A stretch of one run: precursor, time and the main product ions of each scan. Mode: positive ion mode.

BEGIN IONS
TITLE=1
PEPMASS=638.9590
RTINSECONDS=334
175.128 847
186.123 525
244.168 643
338.107 525
340.697 626
595.672 593
630.476 610
632.544 610
636.446 711
638.952 999
END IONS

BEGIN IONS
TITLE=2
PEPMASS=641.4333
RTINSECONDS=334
172.091 22
233.174 22
253.128 23
325.192 37
355.275 20
620.967 26
637.948 22
639.374 25
639.469 28
641.436 999
END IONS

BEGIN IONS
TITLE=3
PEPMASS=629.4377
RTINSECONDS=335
115.070 534
117.086 603
156.091 427
175.131 434
185.113 999
186.120 648
214.137 951
302.209 579
445.266 331
627.411 351
END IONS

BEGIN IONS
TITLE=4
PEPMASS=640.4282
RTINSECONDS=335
115.081 42
245.158 50
337.094 71
526.323 42
535.938 43
577.385 46
636.730 46
637.948 50
638.444 58
640.428 999
END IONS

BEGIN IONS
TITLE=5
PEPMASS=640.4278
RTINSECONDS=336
115.071 52
175.127 62
325.195 128
337.105 147
413.307 56
427.342 47
471.093 50
636.280 50
638.600 73
640.422 999
END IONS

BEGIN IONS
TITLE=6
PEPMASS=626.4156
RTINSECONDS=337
115.072 22
157.096 21
185.115 33
540.000 21
541.010 35
622.029 54
623.032 999
623.349 20
624.036 293
626.411 252
END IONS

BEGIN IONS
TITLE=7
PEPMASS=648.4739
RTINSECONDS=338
108.083 141
115.072 64
117.086 226
137.104 103
166.127 82
175.133 131
207.006 64
233.173 84
337.104 999
338.107 103
END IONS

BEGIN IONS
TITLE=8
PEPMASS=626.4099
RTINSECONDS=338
185.120 19
351.958 17
477.990 17
541.023 20
622.028 27
623.032 999
623.926 19
624.036 298
624.372 15
626.411 336
END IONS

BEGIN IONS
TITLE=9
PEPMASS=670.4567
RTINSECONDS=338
175.128 22
233.174 25
502.803 31
528.311 29
581.930 26
667.389 24
667.514 49
668.508 24
668.952 31
670.456 999
END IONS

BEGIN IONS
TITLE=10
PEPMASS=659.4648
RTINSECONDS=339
117.087 317
157.104 373
175.131 229
186.123 999
215.145 470
233.174 319
244.164 310
273.186 350
447.291 257
505.341 229
END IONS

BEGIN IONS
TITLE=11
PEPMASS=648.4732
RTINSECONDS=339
108.083 279
117.088 294
137.106 214
157.121 82
175.132 350
204.155 119
233.175 425
291.218 144
337.105 999
338.103 241
END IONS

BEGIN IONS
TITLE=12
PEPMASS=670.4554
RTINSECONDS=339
157.101 36
186.118 21
337.266 15
369.858 14
576.990 16
667.497 23
667.516 25
667.986 24
668.475 35
670.456 999
END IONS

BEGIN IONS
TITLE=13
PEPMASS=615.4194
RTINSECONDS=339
87.042 927
145.081 700
200.117 639
206.137 525
215.145 752
229.142 834
258.165 999
319.218 566
589.369 422
613.457 608
END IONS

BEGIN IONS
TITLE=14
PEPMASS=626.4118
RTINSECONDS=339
394.967 21
413.982 19
477.003 24
478.986 16
541.005 70
559.018 16
622.028 69
623.032 999
624.037 295
626.410 261
END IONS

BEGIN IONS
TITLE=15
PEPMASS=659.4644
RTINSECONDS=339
81.027 297
117.088 999
157.104 299
175.131 540
186.123 891
215.145 961
244.167 586
273.186 436
302.208 430
447.289 264
END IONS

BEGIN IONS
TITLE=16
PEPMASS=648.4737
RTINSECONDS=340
99.077 148
108.083 349
115.073 133
117.087 385
137.105 393
157.121 131
175.131 496
204.153 398
233.174 509
337.103 999
END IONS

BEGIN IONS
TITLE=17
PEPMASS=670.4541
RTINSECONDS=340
186.125 18
221.126 12
273.182 12
331.229 17
365.146 9
644.609 13
645.596 12
652.371 21
667.508 23
670.456 999
END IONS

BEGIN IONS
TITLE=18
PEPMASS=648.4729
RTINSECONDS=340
99.077 225
108.082 452
117.089 499
137.105 429
166.126 280
175.132 625
204.153 345
233.173 513
262.195 201
337.103 999
END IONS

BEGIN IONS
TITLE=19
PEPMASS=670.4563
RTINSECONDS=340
186.122 16
313.201 14
365.138 14
371.240 14
389.260 15
667.409 14
667.449 14
667.979 17
668.484 15
670.454 999
END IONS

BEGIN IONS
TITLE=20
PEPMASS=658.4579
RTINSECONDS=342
81.027 415
115.072 759
117.088 368
157.099 406
185.115 999
186.123 955
214.138 423
215.143 529
243.162 377
244.165 448
END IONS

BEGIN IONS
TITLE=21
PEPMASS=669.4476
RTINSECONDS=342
186.121 77
291.219 54
366.140 77
506.004 55
643.582 81
666.512 92
666.753 69
667.427 66
667.512 69
669.447 999
END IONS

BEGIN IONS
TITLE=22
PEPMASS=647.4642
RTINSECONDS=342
108.083 289
115.072 175
117.088 398
137.105 168
166.123 144
175.132 242
204.152 199
233.170 106
337.103 999
338.112 174
END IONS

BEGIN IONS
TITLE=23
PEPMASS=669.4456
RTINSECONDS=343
257.840 42
313.212 35
583.603 44
590.090 45
596.341 35
644.605 35
666.740 36
666.959 46
667.407 77
669.449 999
END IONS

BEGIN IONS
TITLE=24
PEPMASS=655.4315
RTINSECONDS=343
115.070 141
173.115 147
185.114 176
186.121 178
214.134 174
233.174 117
337.104 387
338.109 999
371.234 119
655.428 834
END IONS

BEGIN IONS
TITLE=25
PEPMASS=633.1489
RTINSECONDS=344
101.092 38
108.084 52
117.090 49
175.128 70
291.219 30
357.073 61
372.100 38
373.098 82
374.108 42
633.149 999
END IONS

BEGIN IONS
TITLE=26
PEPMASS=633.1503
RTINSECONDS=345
87.040 146
108.080 64
117.086 119
175.130 109
223.065 59
233.175 73
299.065 69
356.080 109
357.067 73
633.151 999
END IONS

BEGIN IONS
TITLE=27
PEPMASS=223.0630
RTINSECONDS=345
153.954 271
154.987 271
178.120 300
180.111 314
182.961 285
196.977 371
200.970 514
207.033 785
209.028 771
223.062 999
END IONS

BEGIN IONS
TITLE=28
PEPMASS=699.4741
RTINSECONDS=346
135.079 16
177.119 22
186.125 22
279.161 19
389.282 19
518.239 19
697.013 34
697.392 20
697.508 22
699.474 999
END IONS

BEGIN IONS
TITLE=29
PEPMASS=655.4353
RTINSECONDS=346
156.100 41
229.139 47
261.210 48
337.103 465
338.107 358
339.109 55
485.362 74
652.074 60
652.376 36
655.432 999
END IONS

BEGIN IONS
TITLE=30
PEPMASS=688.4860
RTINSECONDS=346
117.089 657
157.101 254
175.131 554
186.123 999
215.144 591
244.162 404
273.186 496
302.206 249
389.247 302
447.288 374
END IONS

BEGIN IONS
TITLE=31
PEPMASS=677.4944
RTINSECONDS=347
108.082 603
115.072 282
117.088 854
137.104 410
166.127 293
175.130 755
204.155 488
233.173 852
291.218 363
365.137 999
END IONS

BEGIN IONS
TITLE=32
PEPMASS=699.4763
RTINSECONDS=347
157.103 12
186.123 25
206.142 13
211.120 11
273.181 18
337.102 19
355.217 11
696.989 31
697.501 25
699.475 999
END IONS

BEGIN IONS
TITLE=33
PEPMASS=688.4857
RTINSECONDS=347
117.088 555
157.100 262
175.132 369
186.122 999
215.145 572
233.176 233
244.166 606
273.186 563
302.209 338
389.254 246
END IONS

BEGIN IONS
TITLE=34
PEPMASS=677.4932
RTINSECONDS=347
99.076 342
108.082 695
117.089 430
137.105 603
166.125 377
175.131 999
204.154 375
233.175 682
262.196 320
365.136 558
END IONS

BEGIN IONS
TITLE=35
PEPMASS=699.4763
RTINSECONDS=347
176.994 8
186.125 22
215.140 11
273.185 25
331.723 11
360.293 9
447.297 10
696.995 18
697.503 17
699.475 999
END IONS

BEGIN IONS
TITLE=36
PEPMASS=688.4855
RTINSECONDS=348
117.088 340
157.101 471
175.131 374
185.116 427
186.123 999
215.145 709
244.166 559
273.189 545
302.207 350
447.294 306
END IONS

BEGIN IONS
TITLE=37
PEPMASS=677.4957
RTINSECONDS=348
108.082 432
115.072 337
117.087 605
137.103 561
157.119 278
166.124 381
175.132 999
204.152 359
233.171 498
365.137 614
END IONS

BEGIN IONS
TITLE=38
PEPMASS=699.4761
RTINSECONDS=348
81.027 15
211.136 11
215.153 16
273.185 13
337.102 10
447.296 12
561.356 9
563.371 9
697.481 18
699.475 999
END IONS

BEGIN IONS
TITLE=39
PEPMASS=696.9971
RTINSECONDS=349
186.118 564
215.145 628
244.167 999
447.325 532
510.407 580
538.232 500
567.240 516
679.449 822
693.284 628
697.006 709
END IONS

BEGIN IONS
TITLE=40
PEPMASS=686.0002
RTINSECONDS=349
115.072 549
157.100 697
175.133 721
185.115 660
186.121 999
215.147 835
233.175 502
244.165 991
621.430 486
684.448 488
END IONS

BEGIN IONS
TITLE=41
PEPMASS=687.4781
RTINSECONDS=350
117.088 455
185.115 693
186.124 922
215.144 812
244.165 452
273.191 483
505.332 465
621.422 488
684.450 971
684.947 999
END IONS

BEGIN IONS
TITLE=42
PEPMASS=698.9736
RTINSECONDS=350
194.088 59
215.148 81
230.163 62
244.158 84
329.193 74
337.103 60
661.895 59
693.293 63
695.991 113
698.971 999
END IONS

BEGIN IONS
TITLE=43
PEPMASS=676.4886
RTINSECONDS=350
87.040 323
108.082 466
117.090 323
137.104 652
166.128 381
175.136 379
204.152 516
233.174 674
337.104 327
365.138 999
END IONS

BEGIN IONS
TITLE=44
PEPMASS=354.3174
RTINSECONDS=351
77.000 107
95.013 124
129.071 86
258.228 89
295.282 115
313.281 153
331.304 999
332.302 449
349.309 98
354.317 699
END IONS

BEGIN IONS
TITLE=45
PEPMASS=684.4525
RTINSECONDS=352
185.119 64
214.135 76
223.061 74
338.114 71
365.137 80
366.138 85
680.936 81
682.392 75
682.464 79
684.450 999
END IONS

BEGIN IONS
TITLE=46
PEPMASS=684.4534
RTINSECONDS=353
149.033 54
297.035 49
315.019 58
339.129 46
353.110 46
365.149 45
367.136 94
680.935 114
682.456 92
684.452 999
END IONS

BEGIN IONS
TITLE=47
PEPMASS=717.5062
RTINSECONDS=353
117.088 358
175.133 309
186.124 999
215.145 295
244.165 695
273.184 281
302.208 722
371.240 205
389.256 205
447.290 385
END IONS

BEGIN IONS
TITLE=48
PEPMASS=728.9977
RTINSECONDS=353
175.132 57
177.112 34
337.101 169
523.376 29
717.528 32
724.968 46
726.011 45
726.519 46
727.480 64
728.996 999
END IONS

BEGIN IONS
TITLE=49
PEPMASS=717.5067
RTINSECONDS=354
117.088 508
157.103 344
175.129 329
186.123 633
215.144 999
233.173 337
244.163 464
273.184 572
302.203 344
563.379 335
END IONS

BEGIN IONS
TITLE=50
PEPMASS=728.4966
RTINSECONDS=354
186.123 15
215.149 13
244.168 22
337.101 53
621.418 15
724.958 22
725.472 17
726.013 15
726.529 16
728.498 999
END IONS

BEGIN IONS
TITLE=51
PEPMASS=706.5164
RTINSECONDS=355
108.083 510
117.088 852
137.104 669
166.125 465
175.131 961
195.146 311
204.153 756
233.175 999
262.195 332
291.217 548
END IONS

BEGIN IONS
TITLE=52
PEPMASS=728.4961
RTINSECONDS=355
175.134 14
273.190 21
337.104 12
447.292 13
563.376 19
564.376 12
724.967 38
725.474 13
726.028 14
728.498 999
END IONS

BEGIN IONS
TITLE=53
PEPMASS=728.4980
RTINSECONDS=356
117.088 9
233.170 13
244.161 7
337.098 12
505.341 15
724.960 11
726.012 20
726.468 8
726.518 24
728.495 999
END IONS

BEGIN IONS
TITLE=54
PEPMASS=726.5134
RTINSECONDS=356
146.111 396
157.120 525
186.122 431
215.142 456
272.181 431
291.217 439
704.659 413
724.465 853
724.963 999
726.524 603
END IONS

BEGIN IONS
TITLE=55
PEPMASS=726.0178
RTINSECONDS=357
99.075 505
108.083 515
175.137 957
186.122 967
244.163 662
337.102 662
447.290 536
678.442 526
724.467 999
726.027 683
END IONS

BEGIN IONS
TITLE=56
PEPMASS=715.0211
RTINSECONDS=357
117.087 458
157.099 472
186.125 999
215.145 943
233.174 387
273.187 423
389.252 481
445.278 395
447.295 423
713.469 713
END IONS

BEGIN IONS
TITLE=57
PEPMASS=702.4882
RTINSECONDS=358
87.040 590
108.083 999
115.073 500
117.087 343
137.104 610
166.125 465
175.130 453
204.152 662
229.141 386
233.174 976
END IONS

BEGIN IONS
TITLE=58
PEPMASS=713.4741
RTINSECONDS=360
156.090 46
175.131 40
365.140 42
389.259 45
505.337 59
661.446 38
696.247 43
709.170 36
710.997 70
713.472 999
END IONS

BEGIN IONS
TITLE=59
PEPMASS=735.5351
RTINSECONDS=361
108.083 257
115.072 316
117.088 733
137.104 373
166.126 483
175.131 782
204.155 709
233.176 999
262.195 573
291.214 533
END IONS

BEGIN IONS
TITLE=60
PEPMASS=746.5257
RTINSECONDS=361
117.088 999
157.102 482
175.131 820
186.121 913
215.142 861
233.178 413
244.166 675
273.187 462
447.292 386
505.329 589
END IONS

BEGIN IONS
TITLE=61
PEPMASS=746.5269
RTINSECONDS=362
117.088 875
175.129 391
186.122 906
215.144 973
233.174 401
244.167 999
273.184 671
302.209 622
360.251 470
447.293 422
END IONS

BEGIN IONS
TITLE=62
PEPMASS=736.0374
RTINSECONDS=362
108.082 567
115.071 313
117.087 808
137.105 411
157.120 556
175.132 999
204.153 636
233.175 806
262.194 353
291.215 674
END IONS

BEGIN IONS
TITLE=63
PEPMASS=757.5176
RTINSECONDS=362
244.175 13
331.221 14
338.109 16
505.334 31
621.418 28
747.526 14
754.038 13
755.042 37
755.541 22
757.518 999
END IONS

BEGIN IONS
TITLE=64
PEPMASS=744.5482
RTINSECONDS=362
99.077 343
117.089 363
186.123 840
215.143 449
233.171 335
244.167 455
273.186 999
302.707 287
563.374 501
679.463 453
END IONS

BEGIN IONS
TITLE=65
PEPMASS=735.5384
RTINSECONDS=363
108.083 573
115.071 491
117.089 842
137.104 400
166.125 398
175.132 999
204.152 515
233.174 753
262.196 421
291.217 508
END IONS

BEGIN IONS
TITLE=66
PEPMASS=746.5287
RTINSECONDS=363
117.088 725
175.130 379
186.122 879
215.144 999
244.165 909
273.186 797
331.228 413
389.251 462
447.292 441
505.333 519
END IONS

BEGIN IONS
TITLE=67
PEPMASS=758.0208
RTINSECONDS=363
186.125 17
320.230 16
389.249 21
563.376 18
621.415 17
755.038 34
755.549 38
756.043 23
756.516 251
758.021 999
END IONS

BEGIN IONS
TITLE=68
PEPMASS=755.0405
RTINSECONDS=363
81.026 758
177.115 500
186.122 580
224.171 516
302.210 983
383.837 532
505.331 500
563.377 532
677.407 532
755.042 999
END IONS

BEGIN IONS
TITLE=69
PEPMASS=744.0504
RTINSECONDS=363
117.089 711
186.122 999
215.143 637
244.167 811
273.188 539
302.207 807
447.292 656
505.338 558
621.421 384
679.455 587
END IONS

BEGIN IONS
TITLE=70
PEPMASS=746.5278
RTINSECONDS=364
99.078 432
117.089 630
175.131 429
186.123 842
215.144 999
233.174 424
244.166 665
273.187 710
302.209 562
331.229 375
END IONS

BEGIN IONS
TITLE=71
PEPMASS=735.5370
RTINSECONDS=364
108.083 447
115.072 326
117.088 740
137.104 498
157.120 316
175.132 998
204.153 427
233.174 999
262.194 317
291.215 366
END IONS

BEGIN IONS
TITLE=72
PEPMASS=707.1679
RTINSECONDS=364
149.043 36
299.069 38
355.070 45
357.064 84
365.138 125
371.100 111
373.100 156
431.085 71
447.122 73
707.171 999
END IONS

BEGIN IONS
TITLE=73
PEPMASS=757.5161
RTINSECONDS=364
117.087 21
175.135 13
186.123 10
273.182 10
337.108 10
447.289 11
755.039 30
755.456 10
755.546 34
757.519 999
END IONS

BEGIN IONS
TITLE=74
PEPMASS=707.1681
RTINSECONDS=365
117.086 80
226.041 68
365.136 165
372.097 187
373.095 87
374.103 73
432.102 71
446.117 83
447.152 69
707.166 999
END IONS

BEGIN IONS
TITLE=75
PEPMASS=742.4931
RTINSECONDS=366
87.040 385
115.073 318
117.088 548
175.129 426
186.123 617
215.144 787
244.163 339
389.249 404
447.293 344
742.495 999
END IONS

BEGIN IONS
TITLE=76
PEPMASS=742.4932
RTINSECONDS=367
117.088 257
157.103 137
175.137 132
186.123 205
214.134 210
215.145 241
233.175 150
244.164 249
389.250 137
742.492 999
END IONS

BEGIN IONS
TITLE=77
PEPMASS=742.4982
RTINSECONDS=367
157.121 128
175.131 189
186.123 114
215.147 114
273.194 142
331.227 148
360.241 116
447.302 138
719.486 126
742.493 999
END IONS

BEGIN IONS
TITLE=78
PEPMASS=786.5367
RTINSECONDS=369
101.097 42
151.109 36
222.136 43
233.173 41
234.218 43
274.192 51
365.138 51
783.518 47
784.130 41
786.534 999
END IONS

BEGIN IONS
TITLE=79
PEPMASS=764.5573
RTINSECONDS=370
108.083 469
117.087 608
137.105 306
166.127 408
175.132 999
204.152 365
233.173 954
262.197 461
291.213 415
320.239 223
END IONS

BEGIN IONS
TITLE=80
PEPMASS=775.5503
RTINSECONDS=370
117.088 544
175.132 329
186.120 639
215.148 655
244.163 999
272.176 320
273.186 433
302.204 298
447.295 685
563.373 372
END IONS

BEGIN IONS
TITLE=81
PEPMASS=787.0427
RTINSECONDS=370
273.187 35
331.242 31
505.335 48
699.980 29
783.524 58
784.060 34
784.570 78
785.062 55
785.536 233
787.037 999
END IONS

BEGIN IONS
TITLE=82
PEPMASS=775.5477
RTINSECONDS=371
175.131 711
186.122 999
215.143 810
244.166 916
273.186 902
302.209 518
447.296 533
563.380 430
621.419 547
679.456 414
END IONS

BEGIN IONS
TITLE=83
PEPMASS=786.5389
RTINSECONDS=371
117.086 27
186.126 29
244.157 24
252.155 21
783.536 19
784.067 64
784.212 18
784.557 48
785.034 16
786.539 999
END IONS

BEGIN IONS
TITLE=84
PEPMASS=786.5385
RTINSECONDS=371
302.204 13
331.727 15
337.105 14
365.133 16
563.368 13
776.557 14
783.542 13
784.069 32
784.562 47
786.539 999
END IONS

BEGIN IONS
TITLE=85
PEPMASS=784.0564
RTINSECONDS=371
117.087 406
157.121 328
244.165 999
324.180 304
337.106 546
365.150 320
447.286 406
505.338 336
778.170 328
784.051 570
END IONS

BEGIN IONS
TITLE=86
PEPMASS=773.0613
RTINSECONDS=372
117.088 509
175.131 582
186.123 583
215.146 999
244.166 743
273.187 687
302.208 561
505.333 719
563.374 466
621.411 589
END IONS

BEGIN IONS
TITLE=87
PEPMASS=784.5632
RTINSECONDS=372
117.084 307
186.124 268
233.177 390
244.166 296
337.118 268
505.337 268
563.372 357
679.453 284
737.529 296
784.553 999
END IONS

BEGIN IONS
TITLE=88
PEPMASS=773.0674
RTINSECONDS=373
117.088 601
175.131 737
186.121 999
215.143 965
244.165 939
273.185 890
302.208 606
447.294 623
621.418 601
771.510 648
END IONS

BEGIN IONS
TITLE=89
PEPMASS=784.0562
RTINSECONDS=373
115.073 252
157.119 312
175.131 451
186.122 296
273.189 336
337.101 252
398.278 232
505.335 252
563.365 324
784.064 999
END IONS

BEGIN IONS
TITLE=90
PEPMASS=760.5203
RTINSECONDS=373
115.073 407
117.088 678
137.103 429
166.125 361
175.131 999
195.151 245
204.155 364
233.174 899
262.199 314
291.216 541
END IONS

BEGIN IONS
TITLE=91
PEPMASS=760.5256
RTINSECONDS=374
108.083 746
115.072 439
117.087 927
137.104 404
166.124 425
175.132 815
204.152 597
233.175 999
262.194 525
291.218 713
END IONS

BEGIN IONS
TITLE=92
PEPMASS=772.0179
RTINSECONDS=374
117.088 449
185.118 347
186.125 944
215.144 999
233.172 482
244.166 627
273.187 712
331.224 407
389.257 380
772.016 925
END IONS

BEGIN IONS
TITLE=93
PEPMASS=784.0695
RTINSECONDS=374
115.070 448
157.122 345
186.135 504
281.170 308
337.106 355
365.137 299
380.275 290
505.334 383
563.373 999
776.048 411
END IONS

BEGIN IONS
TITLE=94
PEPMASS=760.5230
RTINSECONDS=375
101.092 340
108.082 380
117.088 698
137.105 342
157.120 290
166.126 464
175.132 674
204.155 418
233.175 999
291.218 475
END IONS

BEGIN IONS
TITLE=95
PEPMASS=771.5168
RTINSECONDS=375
117.090 551
175.130 661
186.123 553
215.145 375
244.165 492
273.186 330
447.291 255
563.380 336
679.451 278
771.514 999
END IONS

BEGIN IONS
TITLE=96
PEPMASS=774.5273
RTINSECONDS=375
175.131 489
186.121 503
215.141 570
244.168 734
273.188 515
389.250 374
679.464 347
771.514 999
772.018 845
772.518 482
END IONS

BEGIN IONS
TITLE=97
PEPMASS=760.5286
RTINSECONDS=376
99.076 452
108.083 590
117.089 972
157.121 486
166.123 484
175.131 999
204.155 696
233.170 839
262.195 459
291.216 556
END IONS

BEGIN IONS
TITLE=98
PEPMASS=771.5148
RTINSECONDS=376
117.091 232
157.103 298
186.123 494
244.162 318
273.188 291
302.199 225
447.298 223
563.370 247
621.423 240
771.512 999
END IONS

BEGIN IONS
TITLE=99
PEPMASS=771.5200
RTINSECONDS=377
186.123 247
215.145 166
273.185 175
331.197 144
447.287 136
505.323 160
621.427 169
748.508 166
769.671 230
771.513 999
END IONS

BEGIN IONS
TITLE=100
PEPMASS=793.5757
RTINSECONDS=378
101.093 424
115.070 265
117.087 815
137.104 259
175.130 999
204.154 293
233.172 468
262.196 259
291.216 533
291.718 219
END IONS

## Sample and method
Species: Homo sapiens
Instrument: maXis
Material: feces
Clinical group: healthy
Project: DrugMetabolism
